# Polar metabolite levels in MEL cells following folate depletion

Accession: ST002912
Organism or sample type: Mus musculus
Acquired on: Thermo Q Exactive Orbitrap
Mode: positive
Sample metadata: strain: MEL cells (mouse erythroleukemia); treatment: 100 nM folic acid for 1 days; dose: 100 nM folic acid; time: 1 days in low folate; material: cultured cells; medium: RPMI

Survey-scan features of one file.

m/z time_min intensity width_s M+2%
334.865 19.17 9.1e4 3 -
393.863 19.17 7.4e5 28 -
467.357 19.17 1.6e5 18 -
709.783 19.19 8.0e5 24 -
234.930 19.19 7.1e5 28 -
621.855 19.19 6.2e5 30 -
531.832 19.19 5.2e5 21 -
834.285 19.19 5.1e5 20 -
675.338 19.19 3.8e5 24 -
773.756 19.19 3.7e5 23 -
795.738 19.19 3.5e5 18 -
129.003 19.19 3.3e5 11 -
510.850 19.19 2.9e5 23 -
562.330 19.19 2.9e5 6 -
979.765 19.19 2.2e5 11 -
520.339 19.19 2.1e5 10 -
70.754 19.19 1.9e5 17 -
546.793 19.19 1.5e5 13 -
316.188 19.19 1.3e5 6 -
169.949 19.21 7.0e5 35 -
128.992 19.21 5.9e5 14 -
455.864 19.21 5.7e5 28 -
717.831 19.21 5.5e5 24 -
170.950 19.21 5.2e5 38 -
106.971 19.21 5.1e5 31 -
572.819 19.21 4.5e5 7 -
298.922 19.21 4.4e5 26 -
689.773 19.21 4.3e5 10 -
447.347 19.21 3.8e5 9 -
579.864 19.21 3.6e5 11 -
657.302 19.21 3.3e5 8 -
644.840 19.21 3.3e5 7 -
475.873 19.21 3.2e5 10 -
845.274 19.21 3.0e5 9 -
660.778 19.21 2.9e5 26 -
656.831 19.21 2.7e5 21 -
772.284 19.21 2.6e5 16 -
624.830 19.21 2.2e5 20 -
359.921 19.21 2.0e5 28 -
235.014 19.21 1.8e5 7 -
529.357 19.21 1.7e5 4 -
843.302 19.21 1.7e5 9 -
70.316 19.21 1.6e5 13 -
414.269 19.21 1.2e5 6 -
352.899 19.21 1.2e5 4 -
340.854 19.21 1.0e5 8 -
433.881 19.21 8.6e4 4 -
413.860 19.24 6.5e5 4 -
360.878 19.24 5.8e5 7 -
274.894 19.24 5.4e5 34 -
317.915 19.24 4.4e5 25 -
340.860 19.24 3.5e5 33 -
91.743 19.24 2.7e5 13 -
719.303 19.24 2.4e5 6 -
731.762 19.24 1.8e5 10 -
254.932 19.24 1.3e5 6 -
491.616 19.24 1.2e5 9 -
498.858 19.24 1.1e5 8 -
275.034 19.24 1.1e5 8 -
442.875 19.24 9.1e4 30 -
414.374 19.24 7.9e4 6 -
128.994 19.26 3.1e5 6 -
899.726 19.26 2.2e5 9 -
885.294 19.26 1.4e5 7 -
519.822 19.26 7.6e4 4 -
89.107 19.29 3.0e5 37 -
340.864 19.29 2.6e5 33 -
234.902 19.29 2.5e5 11 -
890.711 19.29 2.4e5 4 -
498.830 19.29 1.7e5 7 -
518.366 19.29 1.0e5 9 -
549.367 19.29 9.7e4 7 -
436.857 19.29 7.2e4 7 -
128.963 19.31 2.6e5 20 -
91.743 19.31 2.5e5 4 -
686.829 19.31 2.4e5 6 -
675.839 19.31 1.7e5 9 -
358.880 19.31 1.4e5 8 -
292.908 19.31 1.3e5 18 -
360.889 19.31 1.3e5 3 -
467.843 19.31 1.2e5 10 -
128.968 19.31 1.2e5 16 -
422.870 19.31 1.1e5 3 -
332.868 19.31 8.7e4 3 -
398.840 19.31 8.0e4 6 -
360.922 19.31 6.5e4 7 -
378.879 19.33 2.8e5 15 -
128.965 19.33 2.1e5 16 -
635.320 19.33 2.1e5 7 -
318.880 19.33 2.0e5 10 -
582.272 19.33 1.5e5 9 -
329.890 19.33 1.3e5 6 -
254.932 19.33 1.2e5 4 -
70.754 19.33 1.2e5 9 -
611.867 19.33 1.1e5 9 -
316.187 19.33 1.1e5 8 -
398.872 19.33 1.1e5 16 -
498.356 19.33 8.5e4 4 -
316.905 19.33 6.5e4 6 -
340.899 19.34 6.3e4 6 -
